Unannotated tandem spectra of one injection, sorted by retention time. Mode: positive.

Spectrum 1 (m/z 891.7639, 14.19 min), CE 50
data <- data.frame(mz_array = c(490.4053, 767.4470, 887.8907),
  intensity_array = c(86, 89, 100))

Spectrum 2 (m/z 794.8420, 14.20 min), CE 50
data <- data.frame(mz_array = c(93.7410, 105.3915, 228.4256, 508.2110),
  intensity_array = c(73, 78, 100, 74))

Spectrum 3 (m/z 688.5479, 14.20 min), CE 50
data <- data.frame(mz_array = c(78.9451, 84.0809, 86.0967, 110.0718, 540.9995),
  intensity_array = c(29, 63, 70, 100, 33))

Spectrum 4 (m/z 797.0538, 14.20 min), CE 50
data <- data.frame(mz_array = c(535.1682, 654.3639, 678.3626, 731.3276, 767.4390),
  intensity_array = c(45, 89, 47, 44, 100))

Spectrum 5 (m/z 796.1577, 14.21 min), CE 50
data <- data.frame(mz_array = c(509.0229),
  intensity_array = c(100))

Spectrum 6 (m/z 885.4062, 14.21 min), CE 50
data <- data.frame(mz_array = c(110.0714, 120.0808, 129.1025, 136.0768),
  intensity_array = c(100, 51, 42, 18))

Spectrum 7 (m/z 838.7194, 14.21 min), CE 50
data <- data.frame(mz_array = c(110.0718, 120.0800, 126.8561, 129.1023, 241.9299, 447.2701),
  intensity_array = c(100, 76, 89, 76, 79, 83))

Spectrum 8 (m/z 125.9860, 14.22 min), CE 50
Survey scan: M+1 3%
data <- data.frame(mz_array = c(50.8200, 59.9532, 113.8258, 118.4843),
  intensity_array = c(100, 92, 94, 98))

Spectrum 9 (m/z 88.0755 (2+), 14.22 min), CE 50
data <- data.frame(mz_array = c(43.0179, 43.0544, 43.4202, 43.9441, 60.9516, 62.2033, 70.0650, 88.0755, 103.6046, 103.8098, 106.9333, 137.7469),
  intensity_array = c(21, 9, 6, 8, 7, 7, 51, 100, 8, 7, 8, 8))

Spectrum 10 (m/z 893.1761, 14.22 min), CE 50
data <- data.frame(mz_array = c(486.7704, 581.7897, 869.1932),
  intensity_array = c(93, 87, 100))

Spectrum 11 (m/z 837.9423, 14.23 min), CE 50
data <- data.frame(mz_array = c(110.0714, 241.8743, 392.0795, 436.9797),
  intensity_array = c(100, 59, 69, 70))

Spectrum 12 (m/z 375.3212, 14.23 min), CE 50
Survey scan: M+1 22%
data <- data.frame(mz_array = c(73.9383, 144.0445, 167.9275, 197.0908, 299.7829),
  intensity_array = c(100, 88, 92, 94, 83))

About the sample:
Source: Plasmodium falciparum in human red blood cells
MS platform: Thermo Orbitrap Exploris 240
Sample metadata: time: 12 h; health: infected; treatment: vehicle (DMSO); strain: PfD7-GFP; material: red blood cells; chromatography: HILIC; Atlantis Premier BEH Z-HILIC (100 x 2.1mm, 1.7um)
Study: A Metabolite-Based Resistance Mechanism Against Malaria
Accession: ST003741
